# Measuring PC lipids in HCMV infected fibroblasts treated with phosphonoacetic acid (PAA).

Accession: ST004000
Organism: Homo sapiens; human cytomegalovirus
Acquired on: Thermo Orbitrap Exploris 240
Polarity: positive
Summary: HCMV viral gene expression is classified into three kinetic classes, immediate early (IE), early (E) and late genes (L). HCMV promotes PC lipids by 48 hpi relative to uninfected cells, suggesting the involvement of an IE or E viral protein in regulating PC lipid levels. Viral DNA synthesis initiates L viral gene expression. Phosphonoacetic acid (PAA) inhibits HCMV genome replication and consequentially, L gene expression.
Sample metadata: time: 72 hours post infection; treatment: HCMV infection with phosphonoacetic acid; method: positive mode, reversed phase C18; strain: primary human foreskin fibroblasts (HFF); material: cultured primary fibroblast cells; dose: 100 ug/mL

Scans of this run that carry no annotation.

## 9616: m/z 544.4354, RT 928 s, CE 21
```text
89.103 60,
135.999 54,
158.965 63,
227.084 100,
255.993 56,
279.718 51,
381.972 41
```

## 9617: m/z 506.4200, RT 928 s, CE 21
```text
65.062 65,
116.107 100,
123.851 66,
213.058 69,
433.453 67
```

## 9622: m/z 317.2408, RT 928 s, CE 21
```text
102.128 100,
233.010 8,
281.170 8
```

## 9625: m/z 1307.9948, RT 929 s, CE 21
```text
178.872 80,
200.078 77,
261.151 81,
323.385 80,
613.783 96,
738.299 99,
763.295 100,
797.077 86,
827.722 82
```

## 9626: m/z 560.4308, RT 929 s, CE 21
```text
79.027 31,
85.967 33,
132.878 27,
158.964 47,
170.154 100,
317.260 26,
452.385 35
```

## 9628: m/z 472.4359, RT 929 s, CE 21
```text
55.944 35,
59.932 39,
102.128 100,
117.962 39,
155.161 37,
214.843 40,
357.267 38
```

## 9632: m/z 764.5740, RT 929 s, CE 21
```text
102.128 100,
607.390 1,
663.453 1,
764.574 35
```

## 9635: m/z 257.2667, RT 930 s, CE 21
```text
72.062 1,
99.912 1,
188.887 1,
195.013 2,
196.005 1,
203.085 4,
206.093 1,
257.267 100
```

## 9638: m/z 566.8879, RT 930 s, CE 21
```text
64.978 42,
120.003 29,
158.964 100,
282.280 65,
283.282 57,
299.305 68,
300.309 47,
309.326 38,
310.330 39,
311.314 69,
327.337 56,
328.341 65,
403.785 33,
430.913 80
```

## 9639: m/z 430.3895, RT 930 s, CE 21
```text
60.081 15,
64.978 15,
79.016 4,
102.100 4,
109.992 4,
158.964 100,
170.820 4,
255.271 4,
302.132 4,
360.029 5,
430.389 11
```

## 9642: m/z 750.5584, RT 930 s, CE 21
```text
88.112 100,
607.390 1,
663.454 1,
750.558 54
```

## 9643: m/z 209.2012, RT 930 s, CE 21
```text
149.023 4,
167.034 1,
209.201 100
```

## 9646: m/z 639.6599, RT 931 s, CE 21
```text
102.128 100,
121.023 12,
155.072 14,
268.085 14,
439.373 14,
639.661 29
```

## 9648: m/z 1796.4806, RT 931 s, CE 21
```text
247.506 12,
299.061 27,
319.991 12,
355.070 47,
355.373 12,
429.088 28,
644.187 13,
772.595 13,
785.303 12,
853.628 12,
1275.349 14,
1539.404 12,
1709.103 17,
1796.482 100
```

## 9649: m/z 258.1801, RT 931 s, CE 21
```text
71.892 4,
79.915 4,
101.033 4,
102.133 4,
125.896 4,
196.005 12,
229.766 3,
251.753 3,
258.179 100
```

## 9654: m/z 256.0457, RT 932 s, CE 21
```text
125.107 9,
194.009 62,
256.046 100
```

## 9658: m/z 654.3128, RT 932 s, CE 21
```text
88.112 100,
103.892 21,
163.827 19,
225.779 16,
364.904 17,
422.760 19
```

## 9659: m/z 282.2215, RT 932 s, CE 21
```text
67.922 5,
136.997 4,
237.064 4,
282.222 100
```

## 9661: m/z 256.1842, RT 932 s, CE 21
```text
88.076 1,
125.107 1,
194.009 5,
256.184 100
```

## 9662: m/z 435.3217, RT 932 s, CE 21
```text
66.065 21,
71.956 24,
82.029 21,
126.892 19,
263.054 21,
274.755 28,
391.245 22,
435.327 100
```

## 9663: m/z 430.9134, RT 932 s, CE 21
```text
60.081 7,
64.977 12,
158.964 100,
226.121 3,
226.944 3,
258.090 3,
430.913 20
```

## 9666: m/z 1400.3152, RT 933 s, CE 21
```text
163.149 7,
208.262 6,
274.807 6,
462.780 6,
626.260 6,
628.287 6,
710.813 6,
1315.286 9,
1400.316 100
```

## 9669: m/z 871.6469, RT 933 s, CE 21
```text
120.085 8,
139.903 10,
209.201 100,
237.830 9,
267.710 10,
304.885 9,
364.817 9,
601.604 12
```

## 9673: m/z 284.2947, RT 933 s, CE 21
```text
102.091 1,
284.295 100
```

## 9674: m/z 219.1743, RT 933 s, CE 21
```text
94.956 2,
177.092 3,
219.174 100
```

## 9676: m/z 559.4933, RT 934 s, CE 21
```text
64.978 51,
89.062 61,
98.926 63,
108.025 61,
196.025 55,
442.919 54,
475.400 100,
477.939 55,
507.834 50,
517.447 69
```

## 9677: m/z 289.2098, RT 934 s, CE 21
```text
57.405 13,
58.996 14,
64.943 12,
65.639 12,
79.640 12,
85.245 16,
88.112 100,
134.356 14,
143.625 14,
190.598 13
```

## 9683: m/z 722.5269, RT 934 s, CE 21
```text
314.388 3,
372.192 2,
430.836 3,
449.688 2,
495.265 10,
551.327 20,
602.025 2,
607.391 27,
663.453 29,
722.527 100
```

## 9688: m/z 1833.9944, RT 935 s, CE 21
```text
260.446 7,
281.051 11,
299.062 16,
355.070 26,
356.070 11,
359.030 10,
413.501 7,
429.089 19,
512.371 6,
567.786 7,
1317.738 7,
1517.064 8,
1826.983 10,
1833.988 100
```

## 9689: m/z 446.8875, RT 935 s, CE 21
```text
59.077 27,
86.870 27,
109.054 32,
121.010 30,
143.825 27,
143.890 23,
153.167 26,
160.008 28,
173.909 27,
174.938 100,
254.992 26
```

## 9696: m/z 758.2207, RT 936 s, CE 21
```text
149.045 8,
221.085 7,
239.095 4,
281.051 19,
299.062 28,
341.018 4,
355.070 8,
359.028 15,
415.037 18,
429.088 10,
480.934 3,
503.107 14,
559.819 3,
758.221 100
```

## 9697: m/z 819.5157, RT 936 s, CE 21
```text
107.076 84,
156.174 100,
172.893 75,
348.835 93,
430.222 86,
750.442 74
```

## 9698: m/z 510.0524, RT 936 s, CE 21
```text
107.990 73,
219.844 68,
243.227 100,
268.062 88
```

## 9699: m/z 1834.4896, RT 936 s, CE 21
```text
258.786 15,
269.057 17,
299.061 20,
355.070 29,
356.070 20,
359.027 22,
400.994 16,
548.908 17,
703.617 16,
1715.072 21,
1834.477 100
```

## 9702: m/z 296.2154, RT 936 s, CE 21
```text
125.107 21,
207.186 46,
250.235 1,
296.216 100
```

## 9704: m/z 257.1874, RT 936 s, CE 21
```text
51.080 1,
88.076 1,
92.051 1,
151.868 1,
194.009 2,
195.012 4,
257.188 100
```

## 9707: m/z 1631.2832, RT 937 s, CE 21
```text
153.463 96,
222.179 98,
419.222 97,
538.262 95,
1112.190 99,
1207.876 100
```

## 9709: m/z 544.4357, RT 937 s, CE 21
```text
159.825 48,
173.098 54,
227.084 100,
469.728 56,
476.202 52
```

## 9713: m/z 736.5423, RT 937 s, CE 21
```text
166.168 3,
187.054 3,
267.926 3,
268.919 3,
293.157 3,
373.789 3,
394.121 3,
491.556 2,
551.329 7,
607.390 8,
663.454 15,
736.542 100
```

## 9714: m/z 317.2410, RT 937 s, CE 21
```text
57.916 9,
102.128 100,
121.855 9,
269.990 9
```

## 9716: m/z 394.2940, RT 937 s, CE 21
```text
143.949 43,
149.023 70,
150.027 63,
185.124 48,
197.079 48,
209.117 100,
227.925 39,
394.296 67
```

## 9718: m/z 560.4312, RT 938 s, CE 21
```text
59.905 48,
73.033 44,
131.092 46,
158.964 100,
160.949 45,
168.788 48,
170.154 98,
209.154 60,
329.999 51,
358.133 50,
490.379 53
```

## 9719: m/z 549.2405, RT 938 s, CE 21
```text
67.076 80,
68.934 100,
135.079 99,
209.842 94,
448.331 99
```

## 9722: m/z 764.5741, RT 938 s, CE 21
```text
102.128 100,
607.391 1,
663.453 1,
764.574 38
```

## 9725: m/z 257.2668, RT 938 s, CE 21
```text
60.025 1,
101.996 1,
195.013 3,
196.005 1,
196.096 1,
198.960 1,
257.267 100
```

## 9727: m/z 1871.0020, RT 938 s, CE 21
```text
281.051 14,
295.103 17,
299.063 20,
355.069 43,
356.070 20,
359.028 12,
368.231 12,
429.088 22,
679.472 10,
778.635 9,
916.180 10,
1402.422 10,
1751.733 10,
1870.990 100
```

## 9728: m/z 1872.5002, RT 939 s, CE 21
```text
221.084 34,
225.043 23,
246.269 11,
281.051 15,
295.104 12,
299.062 23,
355.070 37,
862.535 11,
1209.632 10,
1225.702 10,
1269.220 11,
1441.404 12,
1462.488 12,
1872.503 100
```

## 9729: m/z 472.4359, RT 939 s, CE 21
```text
52.978 37,
64.977 35,
102.128 100,
263.818 34,
339.820 32
```

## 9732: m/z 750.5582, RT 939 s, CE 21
```text
88.112 100,
607.391 1,
663.452 1,
750.558 56
```

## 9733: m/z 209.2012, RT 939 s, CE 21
```text
149.023 4,
167.034 1,
209.201 100
```

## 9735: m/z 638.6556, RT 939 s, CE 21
```text
72.063 12,
102.128 100,
103.131 20,
104.122 16,
200.120 15,
218.934 13,
538.541 24
```

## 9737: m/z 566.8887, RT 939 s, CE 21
```text
102.127 35,
158.964 100,
281.295 36,
282.279 65,
282.298 53,
283.283 86,
299.306 52,
300.309 67,
310.311 61,
311.314 80,
327.337 44,
328.339 61,
430.914 66,
553.130 34
```

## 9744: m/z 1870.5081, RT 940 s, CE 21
```text
311.656 19,
355.069 20,
366.204 15,
521.379 17,
611.112 16,
696.403 15,
1180.302 21,
1328.230 19,
1870.502 100
```

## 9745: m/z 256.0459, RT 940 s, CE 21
```text
88.076 9,
125.107 12,
194.009 57,
256.046 100
```

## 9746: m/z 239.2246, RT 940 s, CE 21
```text
58.037 7,
102.128 100,
139.996 7,
143.879 7,
160.992 9
```

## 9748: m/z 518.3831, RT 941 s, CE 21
```text
112.876 33,
128.107 100,
343.150 38,
430.179 37
```

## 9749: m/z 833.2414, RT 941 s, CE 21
```text
126.003 32,
149.806 26,
170.190 44,
172.170 81,
191.095 32,
267.001 30,
299.061 39,
308.932 26,
313.819 34,
355.070 100,
357.068 53,
597.124 28
```

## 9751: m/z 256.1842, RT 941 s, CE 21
```text
88.076 1,
125.107 1,
174.106 1,
194.009 5,
256.184 100
```

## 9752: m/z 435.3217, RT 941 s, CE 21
```text
77.881 22,
118.115 21,
173.955 21,
206.904 22,
328.070 24,
361.211 22,
397.193 22,
435.325 100
```

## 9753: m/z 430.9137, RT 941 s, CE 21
```text
60.081 8,
64.977 10,
98.985 3,
158.964 100,
283.036 4,
385.913 4,
430.915 19
```

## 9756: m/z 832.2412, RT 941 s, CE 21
```text
113.910 9,
170.154 13,
170.191 9,
197.990 10,
221.085 15,
239.095 14,
270.989 10,
281.051 13,
299.062 27,
355.070 84,
402.281 8,
411.138 10,
429.087 11,
832.237 100
```

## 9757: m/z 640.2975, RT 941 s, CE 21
```text
102.128 100,
103.131 30,
108.872 25,
399.714 23,
538.539 25,
625.020 20
```

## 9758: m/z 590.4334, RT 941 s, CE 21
```text
65.930 19,
102.128 100,
154.959 23,
182.969 16,
386.368 18,
482.470 17,
509.547 18,
530.052 19,
578.657 21,
588.690 18,
590.434 28
```

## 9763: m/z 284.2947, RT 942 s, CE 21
```text
284.055 1,
284.294 100
```

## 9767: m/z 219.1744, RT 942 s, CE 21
```text
56.074 2,
60.895 2,
155.826 2,
219.174 100
```

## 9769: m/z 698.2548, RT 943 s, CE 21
```text
75.057 21,
117.866 17,
146.876 18,
168.202 18,
221.084 29,
258.103 16,
295.103 44,
369.122 35,
698.253 100
```

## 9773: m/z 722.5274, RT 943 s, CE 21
```text
79.003 2,
85.916 2,
123.855 2,
226.218 2,
245.304 3,
267.964 2,
322.900 2,
331.913 2,
381.122 3,
495.266 12,
551.328 21,
607.390 31,
663.453 37,
722.527 100
```

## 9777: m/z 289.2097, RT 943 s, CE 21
```text
80.968 9,
88.112 100,
209.942 11
```

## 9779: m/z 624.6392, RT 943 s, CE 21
```text
88.112 100,
114.995 16,
158.964 22,
168.848 16,
218.776 18,
299.304 17,
311.185 17,
457.192 21,
513.255 51,
560.264 18,
566.569 23
```

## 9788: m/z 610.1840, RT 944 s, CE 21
```text
70.910 9,
73.047 11,
82.900 11,
83.933 9,
178.207 9,
202.090 17,
224.048 11,
239.095 16,
270.159 9,
285.010 10,
299.063 11,
355.069 86,
537.537 20,
610.184 100
```

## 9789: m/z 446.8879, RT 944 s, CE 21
```text
61.937 29,
174.938 100,
176.022 31,
343.157 26
```

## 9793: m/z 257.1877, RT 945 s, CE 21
```text
64.902 1,
123.892 1,
153.171 1,
195.013 3,
196.005 2,
225.887 1,
257.188 100
```

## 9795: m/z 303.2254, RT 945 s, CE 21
```text
86.890 6,
102.128 100,
107.892 7,
135.821 7,
187.903 6,
223.903 7,
266.910 7
```

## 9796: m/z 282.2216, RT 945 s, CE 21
```text
113.122 5,
154.977 4,
170.972 4,
214.182 4,
282.222 100
```

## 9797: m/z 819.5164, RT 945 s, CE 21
```text
88.112 76,
99.984 76,
128.991 74,
156.175 100,
238.747 77,
239.867 79,
283.351 78,
360.238 85,
381.318 89,
384.319 75
```

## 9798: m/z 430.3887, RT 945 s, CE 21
```text
60.081 7,
64.977 13,
74.993 4,
158.964 100,
224.802 4,
238.296 4,
430.390 8
```

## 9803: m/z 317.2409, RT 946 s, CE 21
```text
56.889 9,
94.979 11,
102.128 100,
218.781 13,
225.971 11,
243.134 10,
251.184 10,
303.738 10
```

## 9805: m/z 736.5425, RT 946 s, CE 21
```text
203.085 13,
362.962 3,
495.265 7,
551.328 11,
582.549 2,
607.391 10,
625.019 3,
663.454 12,
736.543 100
```

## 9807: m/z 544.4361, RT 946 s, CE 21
```text
63.034 57,
135.081 60,
154.159 75,
158.964 100,
198.823 52,
200.986 58,
227.083 93,
244.198 53,
263.793 67,
431.853 73
```

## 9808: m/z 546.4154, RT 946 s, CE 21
```text
125.107 40,
156.139 100,
216.841 36,
221.998 37,
295.016 39
```

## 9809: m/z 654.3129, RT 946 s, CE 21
```text
88.112 100,
106.017 16,
129.877 17,
202.090 35,
206.250 19,
312.059 18,
335.355 20,
353.959 16,
471.027 19,
551.009 18
```

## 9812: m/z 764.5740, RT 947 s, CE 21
```text
102.128 100,
551.329 1,
607.389 1,
663.452 1,
764.574 38
```

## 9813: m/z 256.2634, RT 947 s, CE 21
```text
194.009 5,
256.263 100
```

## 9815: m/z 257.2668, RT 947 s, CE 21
```text
57.989 1,
73.052 1,
125.107 1,
133.926 1,
134.120 1,
165.983 1,
194.010 1,
195.013 4,
196.005 2,
257.267 100
```

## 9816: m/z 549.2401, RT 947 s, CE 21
```text
64.978 68,
71.977 51,
92.868 48,
115.017 47,
318.290 48,
376.973 60,
384.102 54,
413.265 100
```

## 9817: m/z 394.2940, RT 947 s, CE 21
```text
62.925 54,
131.077 45,
149.023 63,
151.027 89,
209.117 100,
358.691 47
```

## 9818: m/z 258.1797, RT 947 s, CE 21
```text
59.930 5,
68.073 4,
74.097 4,
88.076 4,
196.006 9,
242.174 4,
248.986 4,
258.179 100
```

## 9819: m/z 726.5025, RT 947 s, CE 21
```text
102.128 100,
280.171 18,
541.847 16,
613.421 15,
696.055 17,
726.512 22
```

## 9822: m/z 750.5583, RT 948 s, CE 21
```text
88.112 100,
607.391 1,
750.558 62
```

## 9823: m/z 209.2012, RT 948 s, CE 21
```text
149.023 4,
167.034 1,
209.201 100
```

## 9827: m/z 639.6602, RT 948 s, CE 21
```text
102.128 100,
103.131 16,
212.967 13,
270.718 14,
566.566 15,
639.658 20
```
